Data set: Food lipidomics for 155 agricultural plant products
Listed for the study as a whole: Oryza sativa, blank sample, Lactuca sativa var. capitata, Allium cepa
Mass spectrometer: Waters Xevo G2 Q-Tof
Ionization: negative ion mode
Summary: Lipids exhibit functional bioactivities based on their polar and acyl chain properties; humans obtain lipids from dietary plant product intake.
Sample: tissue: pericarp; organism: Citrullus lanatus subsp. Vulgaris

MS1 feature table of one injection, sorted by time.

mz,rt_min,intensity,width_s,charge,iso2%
309.173,1.19,2.8e2,1,-,-
136.053,1.19,2.1e2,5,-,-
134.037,1.19,3.7e2,1,-,-
322.713,1.19,3.1e2,2,-,-
109.041,1.20,6.3e2,3,-,-
143.866,1.20,2.2e2,5,-,-
162.840,1.21,3.0e2,7,-,-
291.197,1.21,1.9e2,2,-,-
182.839,1.21,1.8e2,2,-,-
189.858,1.21,5.0e2,2,-,-
201.801,1.22,3.1e2,2,-,-
125.874,1.22,3.0e2,3,-,-
134.870,1.22,2.1e2,2,-,-
187.861,1.23,4.6e2,7,-,-
243.899,1.23,2.8e2,4,-,-
132.870,1.23,2.7e2,3,-,-
210.951,1.23,2.4e2,3,-,-
109.043,1.23,3.5e2,2,-,-
261.894,1.23,3.1e2,3,-,-
299.866,1.23,2.4e2,1,-,-
160.841,1.24,4.7e2,4,-,-
263.896,1.24,2.3e2,1,-,-
122.892,1.24,1.8e2,2,-,-
107.030,1.25,2.9e2,3,-,-
339.919,1.25,2.1e2,2,-,-
322.723,1.25,4.4e2,2,-,-
143.866,1.25,2.2e2,5,-,-
119.021,1.26,3.3e2,1,-,-
136.052,1.26,1.8e2,4,-,-
134.039,1.26,1.7e2,1,-,-
214.881,1.26,3.5e2,4,-,-
141.866,1.26,2.4e2,2,-,-
311.170,1.27,4.4e2,2,-,-
121.044,1.27,2.8e2,3,-,-
189.858,1.27,5.3e2,2,-,-
320.719,1.27,3.0e2,3,-,-
263.892,1.27,2.1e2,2,-,-
257.823,1.28,4.4e2,4,-,-
293.209,1.28,2.9e2,3,-,-
324.713,1.28,2.2e2,4,-,-
169.878,1.28,1.8e2,2,-,-
221.846,1.28,6.3e2,3,-,-
130.045,1.28,2.3e2,2,-,-
216.881,1.28,2.3e2,3,-,-
144.882,1.28,2.2e2,3,-,-
106.045,1.28,2.0e2,3,-,-
160.843,1.29,3.3e2,7,-,-
297.870,1.29,2.9e2,2,-,-
137.012,1.30,1.9e2,3,-,-
182.837,1.30,1.7e2,2,-,-
134.866,1.30,2.0e2,4,-,-
142.881,1.30,1.9e2,2,-,-
243.903,1.31,5.2e2,5,-,-
168.887,1.31,3.1e2,6,-,-
320.713,1.31,3.0e2,2,-,-
180.927,1.31,1.8e2,4,-,-
301.857,1.31,1.8e2,2,-,-
199.805,1.31,4.6e2,5,-,-
143.865,1.32,2.6e2,1,-,-
261.893,1.32,4.7e2,2,-,-
162.836,1.32,3.8e2,2,-,-
168.890,1.32,3.3e2,1,-,-
123.058,1.33,2.9e2,2,-,-
339.919,1.33,1.9e2,2,-,-
223.837,1.33,2.1e2,2,-,-
170.883,1.33,1.8e2,1,-,-
106.041,1.34,2.9e2,3,-,-
222.835,1.34,1.7e2,3,-,-
259.816,1.35,2.1e2,1,-,-
130.044,1.35,1.7e2,2,-,-
243.900,1.35,3.8e2,5,-,-
320.718,1.35,2.7e2,4,-,-
162.841,1.36,3.1e2,4,-,-
109.041,1.36,6.0e2,7,-,-
299.861,1.36,2.0e2,3,-,-
134.867,1.37,2.4e2,2,-,-
303.938,1.38,3.4e2,4,-,-
107.027,1.38,3.2e2,3,-,-
168.888,1.38,2.6e2,4,-,-
199.803,1.39,5.7e2,3,-,-
178.977,1.39,2.3e2,5,-,-
146.965,1.39,1.7e2,5,-,-
123.057,1.40,2.2e2,3,-,-
210.953,1.40,5.1e2,2,-,-
137.011,1.40,2.7e2,2,-,-
102.953,1.41,1.7e2,2,-,-
141.869,1.42,5.6e2,1,-,-
257.821,1.42,5.1e2,5,-,-
187.860,1.43,6.0e2,3,-,-
189.859,1.43,4.0e2,7,-,-
255.828,1.43,3.4e2,2,-,-
322.716,1.43,4.3e2,3,-,-
263.893,1.43,2.9e2,1,-,-
134.864,1.43,2.6e2,1,-,-
144.878,1.44,5.0e2,1,-,-
178.982,1.44,3.3e2,2,-,-
341.928,1.44,2.8e2,2,-,-
299.865,1.44,2.6e2,2,-,-
245.897,1.44,2.2e2,3,-,-
169.874,1.44,1.7e2,1,-,-
243.897,1.46,2.0e2,1,-,-
168.889,1.46,3.5e2,3,-,-
144.883,1.46,2.3e2,5,-,-
125.873,1.47,2.5e2,3,-,-
214.878,1.47,3.4e2,3,-,-
141.870,1.48,3.1e2,1,-,-
255.829,1.48,4.5e2,2,-,-
210.950,1.48,2.4e2,2,-,-
320.722,1.49,3.0e2,2,-,-
261.893,1.49,4.3e2,7,-,-
243.899,1.49,3.9e2,3,-,-
143.868,1.49,1.9e2,3,-,-
294.177,1.49,1.8e2,2,-,-
109.038,1.50,5.6e2,2,-,-
257.820,1.50,5.4e2,5,-,-
148.053,1.50,2.2e2,2,-,-
199.803,1.51,5.2e2,4,-,-
210.953,1.51,2.5e2,3,-,-
297.860,1.52,2.1e2,2,-,-
134.036,1.52,2.0e2,3,-,-
205.837,1.52,1.8e2,3,-,-
141.867,1.52,2.3e2,2,-,-
189.856,1.52,4.5e2,2,-,-
559.314,1.52,2.3e2,1,-,-
261.896,1.53,4.4e2,3,-,-
295.231,1.53,3.9e2,3,-,-
303.941,1.53,2.0e2,4,-,-
365.270,1.54,5.5e2,4,-,-
142.884,1.54,2.0e2,4,-,-
125.875,1.54,3.7e2,2,-,-
222.832,1.54,3.0e2,1,-,-
214.879,1.55,3.2e2,2,-,-
106.040,1.55,2.2e2,3,-,-
121.043,1.55,2.3e2,3,-,-
293.211,1.55,1.8e2,2,-,-
107.026,1.55,3.8e2,1,-,-
297.871,1.55,3.3e2,3,-,-
259.822,1.55,2.6e2,2,-,-
341.913,1.55,2.2e2,1,-,-
132.868,1.56,2.4e2,2,-,-
299.864,1.56,3.4e2,2,-,-
100.934,1.56,3.3e2,2,-,-
141.870,1.57,3.1e2,3,-,-
667.053,1.57,2.2e2,1,-,-
162.842,1.57,4.0e2,5,-,-
180.837,1.58,5.0e2,2,-,-
324.714,1.58,2.1e2,3,-,-
134.863,1.59,3.4e2,1,-,-
320.714,1.59,4.3e2,1,-,-
189.857,1.59,2.3e2,3,-,-
136.049,1.59,2.0e2,2,-,-
130.042,1.60,2.3e2,2,-,-
169.877,1.60,3.2e2,2,-,-
666.063,1.60,6.1e2,3,-,-
187.858,1.61,4.1e2,2,-,-
320.720,1.61,3.2e2,1,-,-
189.861,1.62,3.5e2,4,-,-
341.047,1.62,1.9e2,1,-,-
109.041,1.63,5.7e2,3,-,-
303.935,1.63,3.5e2,2,-,-
210.949,1.63,2.8e2,2,-,-
322.717,1.63,2.5e2,4,-,-
142.885,1.63,2.0e2,3,-,-
158.971,1.64,3.1e2,2,-,-
214.885,1.64,2.3e2,2,-,-
299.867,1.64,1.8e2,2,-,-
667.047,1.64,3.1e2,4,-,-
162.838,1.65,3.8e2,3,-,-
297.871,1.65,2.8e2,3,-,-
259.816,1.65,4.4e2,3,-,-
140.025,1.65,1.8e2,2,-,-
255.825,1.65,6.1e2,6,-,-
243.899,1.65,3.8e2,4,-,-
100.936,1.65,2.4e2,2,-,-
666.062,1.66,6.4e2,3,-,-
100.933,1.66,2.4e2,4,-,-
261.893,1.66,4.0e2,4,-,-
137.009,1.66,3.5e2,3,-,-
144.882,1.66,2.8e2,7,-,-
223.842,1.66,2.2e2,3,-,-
315.835,1.66,1.8e2,3,-,-
148.054,1.66,1.7e2,2,-,-
668.054,1.67,2.6e2,2,-,-
301.859,1.67,2.2e2,2,-,-
132.867,1.68,2.1e2,2,-,-
199.803,1.68,4.3e2,9,-,-
341.910,1.68,2.5e2,1,-,-
303.938,1.68,3.3e2,4,-,-
134.036,1.68,1.7e2,2,-,-
337.203,1.69,2.1e2,3,-,-
141.869,1.69,2.8e2,1,-,-
263.892,1.70,2.4e2,5,-,-
243.902,1.71,2.7e2,2,-,-
341.052,1.71,2.2e2,2,-,-
259.815,1.71,2.9e2,2,-,-
305.938,1.72,2.8e2,3,-,-
199.812,1.72,2.3e2,3,-,-
261.894,1.73,3.9e2,3,-,-
100.935,1.74,4.2e2,2,-,-
214.882,1.74,2.0e2,4,-,-
121.041,1.75,2.4e2,4,-,-
322.718,1.76,3.9e2,3,-,-
144.880,1.77,2.8e2,2,-,-
134.038,1.77,2.3e2,2,-,-
162.840,1.77,3.7e2,7,-,-
141.872,1.77,2.2e2,5,-,-
160.842,1.78,6.5e2,3,-,-
170.887,1.78,1.9e2,2,-,-
320.717,1.78,3.9e2,4,-,-
305.938,1.78,2.3e2,2,-,-
245.896,1.79,2.1e2,6,-,-
131.037,1.79,1.8e2,2,-,-
210.948,1.79,1.9e2,2,-,-
168.888,1.80,3.0e2,3,-,-
223.840,1.80,2.1e2,2,-,-
132.867,1.80,1.8e2,2,-,-
261.889,1.80,3.6e2,3,-,-
263.888,1.80,4.1e2,3,-,-
137.010,1.80,2.6e2,2,-,-
158.973,1.80,2.0e2,3,-,-
187.861,1.81,6.4e2,5,-,-
320.721,1.81,3.7e2,4,-,-
189.858,1.81,2.8e2,6,-,-
214.881,1.81,2.5e2,2,-,-
170.876,1.82,1.8e2,5,-,-
100.935,1.83,4.4e2,5,-,-
243.903,1.83,3.3e2,5,-,-
143.866,1.83,2.9e2,3,-,-
263.893,1.83,2.5e2,5,-,-
124.053,1.83,1.8e2,3,-,-
646.123,1.84,3.0e2,3,-,-
597.310,1.84,2.6e2,3,-,-
324.714,1.87,2.3e2,3,-,-
303.935,1.87,2.9e2,3,-,-
320.717,1.88,3.6e2,8,-,-
168.890,1.88,2.1e2,3,-,-
142.883,1.88,2.0e2,2,-,-
122.035,1.88,1.8e2,2,-,-
164.834,1.88,1.7e2,4,-,-
137.010,1.89,3.2e2,2,-,-
158.039,1.89,2.2e2,2,-,-
261.895,1.89,6.2e2,2,-,-
210.949,1.89,3.6e2,3,-,-
189.861,1.90,3.6e2,1,-,-
121.039,1.90,2.5e2,2,-,-
158.977,1.90,2.1e2,4,-,-
255.820,1.90,6.5e2,2,-,-
324.707,1.90,3.3e2,2,-,-
100.932,1.91,4.1e2,3,-,-
160.844,1.91,4.0e2,3,-,-
146.965,1.91,3.2e2,2,-,-
299.868,1.91,2.9e2,3,-,-
263.883,1.91,1.9e2,2,-,-
224.828,1.91,1.7e2,2,-,-
322.716,1.92,3.8e2,3,-,-
305.933,1.92,2.2e2,3,-,-
162.842,1.92,4.0e2,3,-,-
136.053,1.92,3.8e2,1,-,-
341.909,1.92,2.9e2,4,-,-
106.041,1.92,1.8e2,6,-,-
540.334,1.93,3.2e2,4,-,-
162.839,1.93,4.8e2,4,-,-
189.861,1.93,3.5e2,1,-,-
144.882,1.93,3.4e2,2,-,-
110.039,1.94,2.3e2,2,-,-
121.041,1.94,2.0e2,1,-,-
123.057,1.95,1.7e2,2,-,-
124.053,1.95,1.7e2,1,-,-
187.861,1.95,3.7e2,3,-,-
257.823,1.96,5.2e2,7,-,-
137.012,1.96,2.6e2,1,-,-
261.895,1.96,4.4e2,2,-,-
143.866,1.96,1.8e2,4,-,-
303.942,1.97,2.8e2,3,-,-
148.053,1.97,1.8e2,2,-,-
297.869,1.98,2.3e2,2,-,-
259.818,1.99,2.4e2,3,-,-
324.713,1.99,2.0e2,2,-,-
257.819,2.00,5.3e2,2,-,-
160.841,2.00,3.7e2,3,-,-
199.807,2.00,6.2e2,7,-,-
514.076,2.01,5.4e2,2,-,-
512.095,2.01,4.4e2,2,-,-
223.840,2.01,2.4e2,3,-,-
476.124,2.01,5.0e2,3,-,-
189.859,2.01,3.3e2,2,-,-
397.262,2.01,2.4e2,2,-,-
158.976,2.02,3.8e2,6,-,-
168.888,2.02,3.3e2,3,-,-
297.872,2.03,4.3e2,3,-,-
320.711,2.03,3.2e2,3,-,-
146.964,2.03,2.6e2,1,-,-
142.884,2.04,4.4e2,2,-,-
299.205,2.04,1.7e2,2,-,-
168.882,2.04,1.7e2,2,-,-
137.012,2.05,2.1e2,2,-,-
168.887,2.06,3.0e2,2,-,-
106.040,2.06,2.1e2,3,-,-
121.040,2.06,1.9e2,2,-,-
297.866,2.07,3.6e2,4,-,-
146.967,2.07,2.8e2,2,-,-
658.403,2.08,3.4e2,2,-,-
259.814,2.08,2.9e2,2,-,-
214.883,2.08,2.3e2,2,-,-
261.893,2.08,4.5e2,2,-,-
148.048,2.09,1.8e2,3,-,-
322.711,2.09,5.1e2,2,-,-
263.892,2.09,3.0e2,2,-,-
187.861,2.09,3.0e2,4,-,-
146.964,2.10,2.4e2,5,-,-
305.938,2.10,2.0e2,2,-,-
301.864,2.10,2.0e2,3,-,-
109.038,2.12,5.7e2,2,-,-
143.864,2.12,1.8e2,3,-,-
210.953,2.12,1.8e2,3,-,-
320.715,2.12,3.8e2,2,-,-
189.859,2.12,2.9e2,3,-,-
768.454,2.12,2.5e2,1,-,-
182.832,2.12,2.4e2,2,-,-
303.937,2.13,4.1e2,2,-,-
263.887,2.13,4.0e2,6,-,-
299.864,2.13,3.0e2,3,-,-
107.026,2.13,2.2e2,7,-,-
124.047,2.14,3.1e2,2,-,-
160.841,2.14,4.2e2,2,-,-
162.839,2.14,3.5e2,8,-,-
187.860,2.14,2.2e2,3,-,-
181.836,2.14,1.9e2,3,-,-
137.008,2.14,2.5e2,2,-,-
259.815,2.15,2.4e2,3,-,-
494.301,2.15,2.2e2,1,-,-
255.817,2.16,6.5e2,2,-,-
127.873,2.16,1.9e2,3,-,-
602.341,2.17,3.9e2,4,-,-
162.841,2.17,2.9e2,7,-,-
121.041,2.17,2.2e2,4,-,-
678.360,2.17,2.1e2,5,-,-
1058.653,2.19,4.0e2,3,-,-
261.895,2.19,3.7e2,6,-,-
146.879,2.19,2.8e2,2,-,-
160.847,2.20,2.2e2,7,-,-
624.402,2.20,1.8e2,4,-,-
662.338,2.21,3.8e2,6,-,-
663.334,2.21,2.8e2,6,-,-
297.867,2.23,2.4e2,3,-,-
223.838,2.23,2.1e2,3,-,-
148.052,2.23,3.3e2,2,-,-
160.841,2.23,2.4e2,4,-,-
134.033,2.23,2.4e2,8,-,-
600.354,2.24,6.4e2,2,-,-
144.885,2.24,2.4e2,4,-,-
137.032,2.24,2.0e2,2,-,-
146.964,2.25,5.1e2,2,-,-
136.052,2.25,2.7e2,4,-,-
137.009,2.25,1.7e2,6,-,-
162.836,2.26,2.5e2,2,-,-
194.901,2.26,1.9e2,1,-,-
299.868,2.27,4.8e2,3,-,-
142.882,2.28,4.0e2,2,-,-
107.023,2.28,2.3e2,2,-,-
106.040,2.28,1.8e2,1,-,-
220.842,2.28,1.7e2,2,-,-
662.342,2.28,1.7e2,4,-,-
136.048,2.29,1.9e2,5,-,-
143.865,2.29,1.9e2,2,-,-
261.892,2.29,5.8e2,2,-,-
130.040,2.29,2.3e2,4,-,-
478.136,2.30,4.0e2,3,-,-
324.710,2.30,2.0e2,2,-,-
168.889,2.30,2.0e2,2,-,-
158.972,2.30,4.9e2,3,-,-
243.901,2.30,4.7e2,5,-,-
297.874,2.30,3.7e2,3,-,-
516.109,2.30,2.1e2,3,-,-
660.424,2.31,3.2e2,2,-,-
199.805,2.31,6.3e2,7,-,-
137.013,2.32,2.8e2,2,-,-
189.857,2.33,2.9e2,3,-,-
187.861,2.33,3.6e2,6,-,-
223.838,2.35,2.0e2,5,-,-
160.840,2.35,3.6e2,5,-,-
123.057,2.35,1.9e2,2,-,-
160.845,2.35,5.2e2,2,-,-
137.011,2.35,2.4e2,2,-,-
339.922,2.35,1.9e2,2,-,-
121.041,2.36,4.5e2,4,-,-
243.903,2.36,3.2e2,2,-,-
107.028,2.36,3.1e2,2,-,-
107.022,2.37,2.0e2,4,-,-
324.710,2.37,1.7e2,3,-,-
160.837,2.38,2.4e2,1,-,-
168.885,2.38,1.7e2,4,-,-
320.719,2.39,2.8e2,7,-,-
189.855,2.39,5.4e2,3,-,-
658.411,2.39,1.9e2,4,-,-
695.451,2.39,1.7e2,4,-,-
442.060,2.41,5.0e2,3,-,-
160.843,2.41,3.4e2,3,-,-
658.398,2.41,2.3e2,4,-,-
124.051,2.41,1.7e2,6,-,-
